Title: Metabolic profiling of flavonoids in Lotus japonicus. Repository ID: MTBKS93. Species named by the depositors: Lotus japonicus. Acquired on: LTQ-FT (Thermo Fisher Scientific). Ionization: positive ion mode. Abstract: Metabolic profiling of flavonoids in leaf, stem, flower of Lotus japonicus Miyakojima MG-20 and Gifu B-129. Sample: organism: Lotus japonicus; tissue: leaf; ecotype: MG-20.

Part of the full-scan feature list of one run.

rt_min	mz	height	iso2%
45.09	1235.090	1.3e4	-
45.09	624.289	1.1e4	-
45.09	1187.888	7.3e3	-
45.11	1027.806	2.2e4	-
45.11	953.474	1.8e4	-
45.11	810.391	1.3e4	-
45.11	1286.379	1.2e4	-
45.11	1342.827	8.5e3	-
45.11	1143.527	6.6e3	-
45.11	378.030	6.3e3	-
45.13	249.206	2.0e4	-
45.13	308.000	2.0e4	-
45.13	1402.968	9.0e3	-
45.13	1142.672	8.3e3	-
45.13	1100.684	8.2e3	-
45.13	1285.425	7.7e3	-
45.13	1468.056	7.2e3	-
45.14	1234.927	2.2e4	-
45.14	1400.916	2.2e4	-
45.14	474.234	1.4e4	-
45.14	1400.823	1.3e4	-
45.14	1187.583	1.3e4	-
45.14	1063.421	1.1e4	-
45.14	1284.883	1.1e4	-
45.14	479.189	9.2e3	-
45.16	1401.001	2.1e4	-
45.16	1401.188	1.8e4	-
45.16	888.443	1.7e4	-
45.16	1340.577	1.4e4	-
45.16	1286.213	1.3e4	-
45.16	1187.542	1.1e4	-
45.18	1401.047	2.3e4	-
45.18	309.998	2.2e4	-
45.18	1339.789	1.2e4	-
45.18	994.490	1.0e4	-
45.18	1102.613	9.0e3	-
45.18	1186.277	8.6e3	-
45.18	549.124	8.0e3	-
45.18	947.512	7.6e3	-
45.19	1340.221	2.7e4	-
45.19	1339.922	2.1e4	-
45.19	1286.258	1.3e4	-
45.19	1286.338	9.9e3	-
45.19	1142.417	9.2e3	-
45.19	405.209	9.0e3	-
45.19	1236.481	6.4e3	-
45.21	1187.352	1.0e4	-
45.23	308.001	2.1e4	-
45.23	1185.967	1.2e4	-
45.23	1076.967	9.2e3	-
45.23	1142.782	7.9e3	-
45.23	1142.930	6.1e3	-
45.24	1467.678	1.4e4	-
45.24	1186.044	1.0e4	-
45.24	1284.670	1.0e4	-
45.24	1340.661	7.8e3	-
45.26	1101.330	1.7e4	-
45.26	994.588	1.1e4	-
45.26	1286.507	8.5e3	-
45.28	1233.367	9.7e3	-
45.28	1233.604	8.0e3	-
45.28	942.555	6.5e3	-
45.29	1401.099	1.8e4	-
45.29	1185.314	1.3e4	-
45.29	304.642	7.9e3	-
45.31	1284.218	2.1e4	-
45.31	309.998	1.9e4	-
45.31	1284.007	7.7e3	-
45.31	813.463	6.7e3	-
45.33	1233.167	2.6e4	-
45.33	540.612	1.9e4	-
45.33	1233.487	1.4e4	-
45.33	967.487	6.2e3	-
45.34	308.001	1.8e4	-
45.34	1340.443	1.2e4	-
45.34	1142.226	1.0e4	-
45.34	1401.378	8.6e3	-
45.36	1232.887	2.6e4	-
45.36	1340.093	2.2e4	-
45.36	1027.538	1.1e4	-
45.36	1063.318	1.0e4	-
45.36	1102.579	9.4e3	-
45.36	1027.507	7.6e3	-
45.38	1185.851	2.0e4	-
45.38	1340.009	2.0e4	-
45.38	1233.244	1.5e4	-
45.38	1233.403	9.2e3	-
45.38	1187.426	9.0e3	-
45.38	1141.414	8.7e3	-
45.39	1141.525	2.0e4	-
45.39	1185.621	1.8e4	-
45.39	1186.279	1.1e4	-
45.41	1284.301	2.4e4	-
45.41	304.641	1.1e4	-
45.41	1187.466	7.7e3	-
45.41	631.276	7.6e3	-
45.41	1142.488	7.5e3	-
45.43	1233.208	2.3e4	-
45.43	1401.007	1.6e4	-
45.45	1340.270	1.8e4	-
45.45	1062.900	1.2e4	-
45.45	1028.241	7.4e3	-
45.45	942.513	6.6e3	-
45.45	1076.775	6.3e3	-
45.46	1232.725	1.5e4	-
45.46	1101.327	8.4e3	-
45.46	405.210	7.5e3	-
45.46	1400.783	7.2e3	-
45.46	649.287	7.1e3	-
45.48	1063.074	2.7e4	-
45.48	1400.826	1.4e4	-
45.48	1115.527	1.4e4	-
45.48	1101.293	9.0e3	-
45.48	1102.792	8.5e3	-
45.48	994.362	6.9e3	-
45.48	983.404	6.4e3	-
45.50	1232.844	2.0e4	-
45.50	249.206	1.9e4	-
45.50	1284.589	1.4e4	-
45.50	1185.272	1.0e4	-
45.50	942.554	8.4e3	-
45.50	983.362	7.2e3	-
45.50	1063.352	6.4e3	-
45.51	1141.895	1.8e4	-
45.51	673.284	9.7e3	-
45.51	1142.155	8.8e3	-
45.53	1027.740	9.6e3	-
45.55	1284.716	1.5e4	-
45.55	1340.358	1.4e4	-
45.55	1027.537	1.1e4	-
45.55	1401.189	1.0e4	-
45.55	821.907	7.3e3	-
45.58	309.998	2.0e4	-
45.58	1027.572	9.3e3	-
45.58	562.347	6.7e3	-
45.60	1233.206	1.3e4	-
45.60	812.420	6.1e3	-
45.61	957.505	2.6e4	13
45.61	308.001	2.1e4	-
45.61	1062.972	1.1e4	-
45.61	1232.769	9.4e3	-
45.61	1339.918	7.3e3	-
45.61	1285.463	7.2e3	-
45.61	786.412	6.7e3	-
45.61	560.282	6.1e3	-
45.63	1063.144	1.5e4	-
45.63	1185.390	1.4e4	-
45.63	1339.962	1.3e4	-
45.63	1234.885	7.1e3	-
45.63	1100.718	6.2e3	-
45.65	1076.966	8.7e3	-
45.65	1102.933	8.3e3	-
45.65	1233.327	6.4e3	-
45.66	308.001	1.9e4	-
45.66	883.360	1.6e4	-
45.66	405.208	9.3e3	-
45.66	379.038	7.7e3	-
45.66	1027.471	6.9e3	-
45.68	1284.380	1.6e4	-
45.68	1232.806	1.3e4	-
45.68	405.459	6.8e3	-
45.68	1439.228	6.2e3	-
45.70	1100.899	1.4e4	-
45.71	1340.268	1.3e4	-
45.71	1340.002	1.2e4	-
45.71	1027.672	8.5e3	-
45.71	884.364	8.2e3	-
45.71	1439.429	8.0e3	-
45.73	1233.086	2.6e4	-
45.73	235.180	2.4e4	-
45.73	501.194	2.2e4	-
45.73	1284.589	1.0e4	-
45.73	1063.109	8.8e3	-
45.73	533.132	6.3e3	-
45.75	1141.635	2.6e4	-
45.75	479.212	1.7e4	-
45.75	1439.628	7.0e3	-
45.77	1141.711	2.1e4	-
45.77	461.202	1.8e4	-
45.77	1063.074	1.2e4	-
45.77	1284.301	9.7e3	-
45.77	625.801	9.4e3	-
45.77	1233.243	9.3e3	-
45.78	1273.581	1.7e4	32
45.78	1119.557	1.4e4	-
45.78	1141.486	1.2e4	-
45.78	1185.736	1.2e4	-
45.78	645.277	1.0e4	-
45.78	795.344	6.3e3	-
45.80	1101.221	7.4e3	-
45.80	1088.667	6.9e3	-
45.82	1340.224	1.2e4	-
45.82	671.434	7.9e3	-
45.82	1284.088	7.0e3	-
45.83	1284.466	1.2e4	-
45.83	1340.091	1.0e4	-
45.83	561.831	6.8e3	-
45.83	1245.588	6.6e3	-
45.85	1185.660	1.2e4	-
45.85	1076.157	8.1e3	-
